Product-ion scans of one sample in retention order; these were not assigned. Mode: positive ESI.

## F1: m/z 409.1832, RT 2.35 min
82.0694 [9.8]
83.0665 [8.5]
104.1090 [9.3]
123.0453 [10.1]
124.0385 [12.6]
136.0677 [13.7]
167.0726 [15.8]
194.9956 [8.2]
195.0707 [10.1]
202.0550 [10.9]
203.0753 [8.2]
205.0957 [8.2]
207.0592 [8.7]
209.0819 [19.7]
218.0621 [8.7]
225.1082 [9.8]
239.1215 [8.7]
241.1460 [18.6]
248.1470 [10.1]
260.9052 [9.0]
273.0709 [9.8]
278.1605 [29.0]
279.1649 [11.7]
301.1851 [9.6]
323.9644 [10.7]
327.0930 [13.7]
372.1677 [9.0]
409.1830 [100.0]

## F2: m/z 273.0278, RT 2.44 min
92.0508 [29.7]
93.0538 [4.6]
96.0443 [4.4]
107.0391 [3.4]
108.0459 [100.0]
109.0488 [18.2]
110.0607 [11.0]
111.0839 [3.8]
116.0294 [4.6]
121.0620 [3.4]
156.0117 [20.6]
158.0083 [6.1]
177.9734 [3.7]

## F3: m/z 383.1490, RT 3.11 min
98.9783 [8.9]
101.0575 [9.2]
123.0801 [15.4]
123.1287 [10.5]
125.0431 [11.3]
125.0587 [9.7]
143.0896 [16.7]
150.0657 [52.1]
151.0744 [14.9]
151.1125 [15.7]
151.1345 [9.2]
161.0556 [9.2]
161.1313 [9.9]
163.0768 [19.9]
197.0114 [9.7]
211.0955 [11.3]
225.0157 [11.8]
225.1096 [9.9]
227.0576 [9.9]
229.1238 [10.2]
233.0106 [9.2]
248.1378 [80.4]
249.1417 [100.0]
257.0819 [9.9]
331.1295 [9.2]
364.1827 [9.7]
381.1862 [43.7]
381.2247 [20.9]

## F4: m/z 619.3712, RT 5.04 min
125.9910 [7.5]
179.1059 [6.0]
181.1264 [5.7]
189.1131 [9.3]
216.1315 [6.1]
227.1282 [14.4]
228.1330 [5.7]
267.9437 [7.1]
289.9429 [8.2]
290.9247 [7.1]
331.9530 [14.8]
336.9480 [5.7]
351.9620 [9.6]
353.9549 [8.2]
354.9396 [6.6]
373.9640 [6.9]
393.9708 [25.6]
413.9784 [15.7]
415.9720 [21.2]
455.9859 [18.2]
457.9821 [7.6]
475.9919 [32.1]
477.9892 [51.0]
540.0048 [100.0]
558.0170 [43.6]
559.0188 [9.0]
617.3712 [6.8]
619.3803 [14.5]

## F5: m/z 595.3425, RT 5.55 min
91.0561 [9.8]
125.0965 [14.2]
127.1114 [13.3]
139.1038 [9.4]
143.0681 [12.6]
149.1336 [12.1]
153.0897 [9.4]
155.1067 [13.0]
163.1131 [11.4]
171.1024 [13.5]
200.1177 [10.1]
209.1171 [15.8]
211.0946 [14.6]
213.1002 [10.5]
217.1426 [10.8]
227.1277 [25.6]
245.1368 [14.2]
275.2009 [12.4]
304.0431 [10.1]
377.2250 [9.6]
405.2324 [10.3]
407.2383 [31.8]
409.2203 [21.7]
435.2317 [10.1]
463.2287 [10.5]
593.3277 [26.8]
593.3735 [11.4]
595.3411 [100.0]

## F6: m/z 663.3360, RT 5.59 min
91.0559 [16.5]
121.1041 [13.4]
125.0941 [10.7]
157.1023 [16.3]
161.0948 [8.8]
184.0728 [16.2]
191.1048 [7.8]
193.1219 [9.0]
205.1210 [8.7]
209.1175 [12.6]
225.1123 [10.0]
227.1256 [15.6]
249.1087 [29.6]
309.1729 [9.1]
337.2143 [7.8]
353.2274 [9.1]
437.2230 [20.6]
438.2183 [8.8]
441.2401 [7.6]
455.3070 [8.8]
475.2288 [19.8]
476.2410 [9.3]
603.3494 [13.5]
619.3855 [8.8]
644.4095 [9.9]
661.3350 [11.5]
661.3957 [18.1]
663.3337 [100.0]

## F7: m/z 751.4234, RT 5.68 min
91.0561 [16.9]
107.0885 [15.3]
135.0811 [15.8]
137.0260 [10.7]
151.1114 [18.8]
155.1117 [12.5]
169.0889 [10.0]
184.0738 [13.9]
213.1099 [11.4]
215.1050 [10.2]
227.1275 [31.8]
228.1281 [15.3]
237.1412 [10.7]
335.1808 [14.1]
352.2342 [12.3]
371.1926 [14.8]
373.2317 [10.7]
411.2289 [11.8]
423.1895 [22.5]
539.3573 [10.2]
577.3355 [15.5]
578.3448 [11.4]
613.3841 [10.7]
748.4855 [13.7]
749.4125 [19.7]
749.4248 [35.5]
749.5297 [15.8]
751.4188 [100.0]

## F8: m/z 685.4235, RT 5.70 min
113.0974 [13.9]
121.0674 [13.7]
145.1023 [18.6]
147.1159 [16.4]
149.0972 [11.2]
149.1361 [10.1]
153.0930 [11.0]
171.1068 [18.4]
173.1004 [11.4]
184.0742 [11.9]
189.1115 [24.2]
189.1678 [10.1]
201.1288 [12.3]
227.1292 [22.0]
275.2037 [12.8]
287.1568 [14.1]
401.2170 [14.6]
423.2197 [10.8]
425.2349 [10.3]
433.2986 [10.3]
446.2514 [10.3]
463.2570 [11.9]
481.3006 [17.0]
501.2778 [10.3]
567.3226 [10.8]
593.2856 [10.3]
683.3840 [38.6]
685.4245 [100.0]

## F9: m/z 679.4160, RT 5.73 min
95.0866 [7.6]
125.0948 [9.0]
127.0755 [7.2]
159.1189 [8.2]
167.1073 [11.0]
181.1215 [8.0]
184.0719 [29.3]
187.0773 [7.2]
189.1108 [9.0]
191.1393 [8.0]
197.1344 [7.9]
211.1441 [6.8]
217.1426 [7.9]
221.1200 [6.6]
227.1283 [12.8]
245.1178 [7.3]
249.1100 [8.2]
275.1977 [8.7]
287.1247 [7.2]
319.1854 [8.3]
335.2224 [6.9]
377.2410 [6.9]
435.3308 [6.8]
439.2346 [6.9]
439.2844 [6.9]
453.2467 [7.9]
677.3574 [32.0]
679.4197 [100.0]

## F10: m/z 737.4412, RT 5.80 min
159.1154 [16.5]
173.1187 [20.8]
175.1106 [11.2]
179.0697 [11.2]
184.0735 [18.2]
189.1104 [16.5]
193.1237 [15.1]
209.1161 [21.1]
221.1461 [11.5]
227.1272 [16.3]
231.1382 [17.0]
233.1231 [20.6]
245.1394 [17.0]
259.1641 [14.8]
267.1560 [14.4]
309.1697 [14.4]
377.2239 [14.4]
387.2252 [12.7]
393.1882 [14.1]
407.2029 [11.5]
409.2078 [12.4]
447.2732 [18.9]
549.3367 [16.5]
550.3046 [11.2]
577.3274 [20.6]
734.4036 [16.0]
735.4160 [30.9]
737.4406 [100.0]

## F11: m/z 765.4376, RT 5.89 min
109.1016 [12.6]
135.1189 [13.7]
143.1111 [11.6]
161.0936 [10.1]
171.1031 [16.1]
175.0979 [13.1]
189.1138 [15.6]
190.1167 [10.7]
193.0844 [9.9]
227.1270 [50.1]
228.1310 [12.4]
245.1321 [12.2]
259.2065 [10.5]
278.2256 [10.9]
351.2149 [12.9]
397.2214 [13.7]
399.2368 [17.6]
403.2049 [11.1]
415.2383 [16.7]
423.2402 [11.8]
437.2163 [24.0]
438.2282 [10.9]
467.2762 [12.6]
525.3193 [11.3]
578.3337 [13.7]
691.4493 [19.9]
763.4190 [45.6]
765.4365 [100.0]

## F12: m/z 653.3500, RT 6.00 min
109.0700 [6.5]
111.0798 [7.7]
125.0593 [7.9]
131.0824 [6.7]
135.1166 [6.6]
151.1142 [6.2]
184.0736 [11.1]
189.1137 [8.5]
193.0873 [7.8]
193.1217 [7.9]
199.1156 [8.5]
209.1534 [6.7]
227.1300 [13.5]
228.1303 [7.4]
237.1112 [7.3]
240.1342 [7.0]
289.1826 [6.6]
421.2217 [7.7]
437.2175 [11.6]
438.2168 [7.4]
439.3416 [8.6]
449.3027 [7.9]
465.2467 [39.1]
466.2562 [10.2]
609.3253 [9.9]
639.3954 [7.1]
651.3509 [12.3]
653.3480 [100.0]

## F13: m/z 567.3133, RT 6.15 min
109.1011 [9.0]
151.1141 [8.8]
153.0921 [14.0]
165.1298 [12.4]
173.1162 [12.9]
175.0987 [11.7]
193.1213 [23.5]
194.1152 [9.3]
202.9960 [9.0]
208.1497 [15.1]
213.1114 [9.0]
214.1103 [9.0]
227.1316 [9.7]
231.1752 [8.8]
337.2748 [12.2]
377.2307 [9.5]
379.2095 [17.2]
380.2160 [10.8]
380.2834 [9.7]
381.2242 [9.3]
393.2273 [16.7]
423.1992 [11.1]
424.1925 [9.7]
481.2832 [9.0]
564.3528 [12.0]
565.3065 [10.2]
565.3649 [21.4]
567.3152 [100.0]

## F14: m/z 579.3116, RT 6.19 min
109.1031 [11.9]
123.1199 [12.3]
127.0733 [8.7]
139.0757 [9.6]
149.0243 [12.8]
163.1160 [12.1]
165.0939 [11.3]
167.1068 [8.3]
189.1171 [8.9]
193.1176 [10.9]
209.0779 [24.7]
211.0910 [17.0]
227.1268 [15.3]
258.1431 [8.5]
275.1614 [12.5]
289.1746 [10.9]
301.1467 [16.4]
350.1966 [8.7]
389.2218 [8.5]
391.2062 [29.4]
392.2104 [16.4]
393.2253 [36.2]
435.1987 [9.6]
437.2161 [9.1]
576.3195 [10.0]
577.2781 [13.4]
577.3312 [31.3]
579.3123 [100.0]

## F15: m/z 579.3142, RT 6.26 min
85.0658 [6.9]
93.0729 [6.7]
114.0971 [7.1]
121.1007 [9.3]
125.0980 [18.1]
137.1123 [7.1]
145.1024 [6.7]
153.0933 [6.7]
159.1194 [9.7]
179.1053 [8.4]
189.1115 [17.1]
211.0947 [11.4]
217.1592 [10.1]
221.1105 [6.9]
227.1281 [16.4]
281.1429 [7.8]
293.1353 [6.9]
299.2013 [8.0]
333.2092 [7.3]
371.2405 [10.8]
372.2439 [7.3]
391.2092 [14.1]
397.2256 [8.9]
449.2815 [8.2]
576.3690 [7.6]
577.3312 [12.5]
577.3737 [12.3]
579.3138 [100.0]

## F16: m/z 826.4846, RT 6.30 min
95.0873 [5.2]
97.1018 [4.7]
109.0905 [4.6]
111.0805 [3.8]
125.0960 [11.0]
151.1100 [4.8]
157.0876 [4.2]
163.1075 [3.9]
171.1004 [11.1]
184.0753 [3.6]
189.1116 [30.9]
190.1165 [3.6]
205.1877 [3.7]
227.1279 [100.0]
228.1301 [10.0]
239.2359 [5.2]
245.1387 [92.6]
246.1430 [15.9]
293.2111 [3.8]
313.2739 [78.3]
314.2766 [16.2]
333.2094 [3.6]
439.2680 [3.9]
483.3678 [34.5]
484.3673 [20.4]
579.3497 [3.6]
823.4668 [5.5]
824.4411 [4.2]

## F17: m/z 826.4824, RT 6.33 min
95.0865 [10.9]
109.1045 [11.3]
125.0976 [25.1]
127.1068 [10.7]
149.0982 [13.1]
151.1089 [11.6]
171.1006 [10.9]
173.1343 [9.6]
175.1125 [14.7]
181.0845 [10.4]
184.0728 [14.4]
189.1127 [17.6]
217.1250 [9.8]
227.1285 [90.2]
228.1352 [11.6]
239.2356 [22.2]
245.1367 [100.0]
246.1445 [21.3]
313.2748 [65.8]
314.2738 [22.2]
331.1474 [10.7]
339.2862 [11.1]
423.2865 [9.1]
483.3645 [29.3]
484.3720 [15.3]
485.3808 [9.3]
823.3892 [10.0]
823.4623 [24.4]

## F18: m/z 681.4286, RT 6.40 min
109.1044 [9.8]
125.0960 [12.4]
127.1114 [7.1]
133.1045 [7.1]
141.0885 [8.4]
149.1361 [7.1]
184.0781 [6.9]
185.1233 [10.6]
189.1093 [8.9]
199.1497 [8.1]
205.1225 [8.3]
213.1108 [8.3]
223.1336 [7.9]
227.1276 [17.2]
227.1650 [8.3]
255.1711 [8.4]
335.2266 [9.6]
351.2597 [7.1]
419.2539 [7.8]
436.3239 [9.1]
467.3224 [7.3]
493.2489 [7.6]
597.3420 [7.4]
637.3627 [9.8]
643.4296 [7.8]
678.4225 [8.8]
679.4191 [38.7]
681.4314 [100.0]

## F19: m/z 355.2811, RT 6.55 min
94.0659 [8.3]
107.0470 [8.5]
107.0785 [8.8]
109.1008 [7.3]
119.0871 [7.8]
131.0959 [7.3]
151.1139 [7.8]
163.1193 [8.5]
180.1800 [10.0]
213.0481 [5.4]
214.9970 [9.3]
215.0320 [8.3]
225.0156 [13.2]
227.0663 [12.4]
240.1287 [13.2]
292.0928 [8.3]
295.2057 [6.3]
319.2646 [7.3]
335.3463 [7.6]
355.2821 [100.0]

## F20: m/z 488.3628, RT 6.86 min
95.0905 [16.4]
96.0551 [16.9]
98.1085 [16.4]
101.0575 [15.9]
107.0886 [23.3]
109.1052 [20.6]
126.9996 [15.9]
127.0800 [17.5]
133.0643 [16.9]
136.0906 [24.9]
147.1186 [22.8]
159.0818 [18.5]
163.0381 [19.0]
173.1214 [31.7]
187.0909 [18.0]
193.0817 [18.0]
205.0526 [18.5]
209.1651 [18.0]
269.1189 [20.1]
290.1901 [15.9]
313.2796 [23.3]
319.1936 [20.6]
407.3021 [16.4]
408.2914 [16.4]
447.7505 [16.4]
457.3756 [18.5]
485.2890 [16.9]
488.3680 [100.0]

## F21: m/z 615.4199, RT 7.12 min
97.1012 [13.8]
123.0779 [8.1]
125.0976 [18.6]
127.1115 [9.6]
146.1056 [10.7]
159.1068 [8.6]
189.0737 [8.8]
189.1610 [8.6]
197.1345 [8.1]
199.1422 [8.3]
227.1329 [12.5]
244.1884 [8.1]
259.1649 [10.1]
277.2134 [11.0]
319.2216 [7.9]
320.2278 [10.3]
321.1678 [10.1]
321.2131 [8.8]
349.2731 [8.8]
397.3720 [8.8]
425.3333 [10.3]
443.2372 [8.3]
457.2394 [10.5]
512.2743 [9.2]
577.4011 [8.3]
613.3765 [9.9]
613.4133 [10.1]
615.4222 [100.0]

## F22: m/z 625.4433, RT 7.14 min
107.0887 [4.5]
109.1012 [3.6]
137.1308 [3.2]
149.1323 [3.8]
173.1332 [7.4]
189.1258 [3.3]
197.1296 [3.2]
199.1504 [5.4]
215.1448 [4.8]
227.1426 [3.3]
229.1604 [9.6]
241.1587 [4.8]
393.3130 [4.1]
393.9693 [3.3]
419.3309 [8.4]
420.3291 [3.5]
437.3384 [13.1]
438.3418 [5.7]
455.9894 [3.5]
475.9937 [4.0]
477.9871 [4.0]
540.0066 [13.7]
541.0109 [6.9]
558.0183 [6.3]
559.0112 [3.2]
622.0282 [100.0]
623.0313 [39.6]
623.4141 [3.3]

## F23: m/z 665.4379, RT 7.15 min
125.0987 [11.3]
149.1009 [6.2]
155.1085 [7.7]
163.1105 [9.0]
171.1039 [8.6]
184.0752 [12.4]
189.1131 [11.4]
194.1255 [8.0]
201.1347 [6.3]
211.0925 [8.9]
224.1055 [6.0]
227.1277 [10.0]
234.1215 [7.4]
245.1309 [8.6]
260.1724 [8.4]
293.2079 [6.9]
313.1878 [6.4]
319.2191 [6.3]
347.2110 [7.3]
393.2267 [7.3]
441.2426 [6.2]
484.2759 [5.9]
507.3663 [6.3]
647.4236 [6.4]
649.3129 [6.7]
662.4355 [6.9]
663.4267 [18.9]
665.4370 [100.0]

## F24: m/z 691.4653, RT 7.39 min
81.0717 [20.5]
107.0840 [28.8]
121.1027 [28.8]
137.1364 [21.0]
139.0757 [24.9]
147.1230 [21.0]
161.1349 [24.9]
173.1346 [27.8]
184.0751 [61.0]
189.1190 [26.3]
189.1640 [50.7]
213.1160 [22.9]
223.0951 [21.9]
227.1275 [70.8]
243.1314 [22.4]
305.1818 [34.6]
311.2514 [23.9]
321.2374 [21.9]
373.2224 [22.9]
383.2013 [22.4]
391.2344 [21.0]
417.2267 [32.2]
465.3327 [26.3]
482.3582 [22.9]
494.3527 [21.0]
532.3945 [26.8]
689.4612 [100.0]
691.4626 [94.1]

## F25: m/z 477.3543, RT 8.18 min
95.0867 [5.2]
96.0562 [5.3]
97.0443 [5.9]
109.0283 [5.9]
121.0977 [4.9]
123.0851 [4.6]
163.1221 [6.5]
163.1552 [5.9]
197.0759 [4.5]
205.1183 [5.6]
216.1492 [4.3]
221.1126 [4.5]
222.1424 [5.5]
298.1381 [4.6]
363.1796 [2.9]
475.2865 [4.5]
475.3430 [3.2]
477.3545 [100.0]

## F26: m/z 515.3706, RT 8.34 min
85.0640 [5.6]
95.0517 [4.1]
97.0683 [4.1]
101.0516 [4.2]
107.0871 [4.6]
112.0917 [4.8]
113.0615 [5.2]
121.0648 [7.1]
123.0426 [5.5]
135.1186 [5.5]
139.0745 [4.2]
145.1064 [4.1]
146.1052 [6.5]
151.1420 [4.8]
157.0881 [3.9]
163.1134 [6.3]
202.0973 [4.3]
203.1444 [6.9]
213.1133 [4.2]
223.0873 [4.7]
233.1147 [52.6]
234.1166 [5.5]
235.1229 [9.8]
259.1497 [7.2]
261.1458 [100.0]
262.1462 [15.2]
313.2723 [9.9]
515.3743 [9.7]

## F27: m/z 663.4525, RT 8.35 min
109.0637 [5.6]
139.0782 [5.9]
161.0979 [5.9]
184.0735 [12.3]
209.0795 [6.2]
209.1220 [6.1]
227.1244 [10.7]
277.1426 [6.0]
373.2062 [6.0]
383.1453 [8.9]
384.1456 [5.8]
387.2280 [6.4]
405.2191 [5.9]
407.2054 [12.5]
439.2023 [15.9]
440.2024 [7.0]
475.3393 [8.0]
477.3493 [6.7]
495.2654 [59.6]
496.2654 [22.6]
497.2704 [6.3]
505.3579 [9.6]
551.3310 [32.1]
552.3327 [16.3]
607.3887 [15.6]
609.3944 [5.9]
661.4650 [31.7]
663.4485 [100.0]

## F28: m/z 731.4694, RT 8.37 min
103.0431 [3.3]
121.0991 [4.9]
149.1289 [3.7]
157.0974 [3.6]
191.1069 [3.4]
227.1282 [9.9]
228.1302 [5.3]
249.1099 [46.1]
250.1134 [4.7]
257.1367 [3.3]
271.1511 [3.9]
281.0990 [4.8]
313.2762 [3.8]
349.1588 [4.1]
402.2291 [3.2]
416.2856 [3.1]
454.2446 [3.7]
475.2309 [10.4]
476.2312 [7.5]
477.2443 [3.6]
483.3764 [3.1]
505.3527 [9.7]
521.3908 [3.1]
543.3669 [14.1]
544.3702 [9.9]
728.5217 [4.5]
729.5032 [12.8]
731.4704 [100.0]

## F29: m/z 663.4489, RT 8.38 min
107.0874 [14.7]
181.0836 [13.1]
183.1029 [11.9]
184.0735 [31.2]
189.1272 [12.9]
189.1642 [11.3]
211.0940 [10.5]
227.1257 [10.9]
277.1396 [17.3]
291.1545 [10.5]
327.0733 [13.7]
341.1981 [11.3]
405.2216 [15.9]
407.2066 [12.5]
439.2022 [36.1]
440.2015 [16.7]
495.2660 [86.5]
496.2666 [28.2]
505.3503 [12.5]
517.3532 [15.9]
551.3281 [49.0]
552.3270 [35.1]
607.3886 [21.2]
608.3988 [10.7]
660.4422 [12.7]
660.4811 [14.3]
661.4614 [100.0]
663.4467 [99.0]

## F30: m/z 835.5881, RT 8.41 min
95.0886 [7.6]
97.1032 [5.6]
107.0887 [8.0]
165.0889 [5.4]
167.1097 [8.4]
173.1178 [5.2]
184.0770 [6.3]
189.0903 [7.1]
191.1138 [7.3]
227.1239 [7.3]
241.1392 [7.2]
283.2626 [6.7]
294.2549 [8.5]
351.1814 [6.3]
353.2336 [6.8]
451.3017 [6.5]
477.3521 [6.9]
479.3520 [5.4]
483.3690 [6.4]
505.3470 [8.2]
577.3575 [6.4]
579.3444 [9.8]
647.4556 [5.8]
647.4872 [9.0]
831.5236 [6.8]
832.5577 [12.6]
833.5622 [33.4]
835.5865 [100.0]

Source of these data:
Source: Homo sapiens
Mass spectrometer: maXis
Preparation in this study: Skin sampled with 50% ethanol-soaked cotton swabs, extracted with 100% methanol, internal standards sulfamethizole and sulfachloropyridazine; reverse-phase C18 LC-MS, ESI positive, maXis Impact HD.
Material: face skin swab
Side: Left
Time: clinic visit
Method: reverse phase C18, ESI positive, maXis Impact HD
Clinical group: transplant recipients, chronic illness
Extract: methanol 100%
Treatment: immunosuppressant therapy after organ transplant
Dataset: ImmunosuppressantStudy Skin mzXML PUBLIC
